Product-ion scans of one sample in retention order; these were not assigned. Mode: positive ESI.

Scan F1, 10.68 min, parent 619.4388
-----
[619.440,100]
[332.292,14]
[370.365,13]
[617.559,8]
[616.576,8]
[371.368,7]
[617.459,5]
-----

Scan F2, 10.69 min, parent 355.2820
-----
[355.279,100]
[298.346,27]
-----

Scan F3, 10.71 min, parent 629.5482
-----
[629.548,100]
[359.292,11]
[345.276,5]
[360.298,5]
[181.084,2]
[627.322,2]
[346.280,2]
[177.083,2]
-----

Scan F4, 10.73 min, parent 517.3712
-----
[517.371,100]
[515.348,16]
[179.070,7]
[239.084,6]
-----

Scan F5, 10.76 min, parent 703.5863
-----
[703.585,100]
[519.438,12]
[181.082,4]
-----

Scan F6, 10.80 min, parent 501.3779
-----
[501.375,100]
[239.131,6]
[179.065,5]
[237.108,5]
[499.246,5]
-----

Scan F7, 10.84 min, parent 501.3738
-----
[501.374,100]
[499.366,7]
[499.286,5]
[237.114,5]
[255.120,5]
-----

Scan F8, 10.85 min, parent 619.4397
-----
[619.438,100]
[355.369,13]
[338.344,13]
[617.424,8]
[617.365,6]
[617.552,5]
[329.160,4]
[321.127,4]
[356.369,4]
-----

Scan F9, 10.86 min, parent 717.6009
-----
[717.603,100]
[447.348,5]
[463.376,4]
[505.426,4]
[464.379,2]
[449.361,2]
[506.423,1]
[547.469,1]
[715.556,1]
[263.128,1]
-----

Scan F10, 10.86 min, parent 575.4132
-----
[575.413,100]
[573.363,3]
[419.323,3]
-----

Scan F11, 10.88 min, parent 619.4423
-----
[619.439,100]
[355.366,9]
[617.430,8]
[338.341,6]
[616.573,5]
[617.535,4]
-----

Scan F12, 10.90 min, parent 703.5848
-----
[703.587,100]
[433.330,15]
[434.331,5]
[449.360,3]
[463.371,3]
[477.391,2]
[435.342,2]
[181.079,2]
[464.381,2]
[295.144,1]
[450.360,1]
[701.586,1]
-----

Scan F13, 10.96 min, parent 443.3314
-----
[443.332,100]
[223.100,3]
-----

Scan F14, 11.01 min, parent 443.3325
-----
[443.332,100]
[441.284,4]
[255.124,3]
-----

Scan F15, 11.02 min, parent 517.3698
-----
[517.367,100]
[515.364,11]
[515.319,9]
[237.109,6]
[245.074,5]
-----

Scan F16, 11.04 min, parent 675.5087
-----
[617.547,100]
[618.546,42]
[619.554,8]
[255.117,7]
[347.299,7]
[673.364,7]
[177.085,5]
[675.510,4]
-----

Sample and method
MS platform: maXis
Preparation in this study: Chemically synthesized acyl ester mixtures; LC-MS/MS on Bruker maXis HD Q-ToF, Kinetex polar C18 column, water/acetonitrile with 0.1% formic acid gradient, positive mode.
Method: LC-MS/MS, maXis Q-ToF, positive mode
Run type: standard
Material: synthetic acyl ester mixture with fatty acid C17:0
Title: Synthetic mixtures of acyl esters
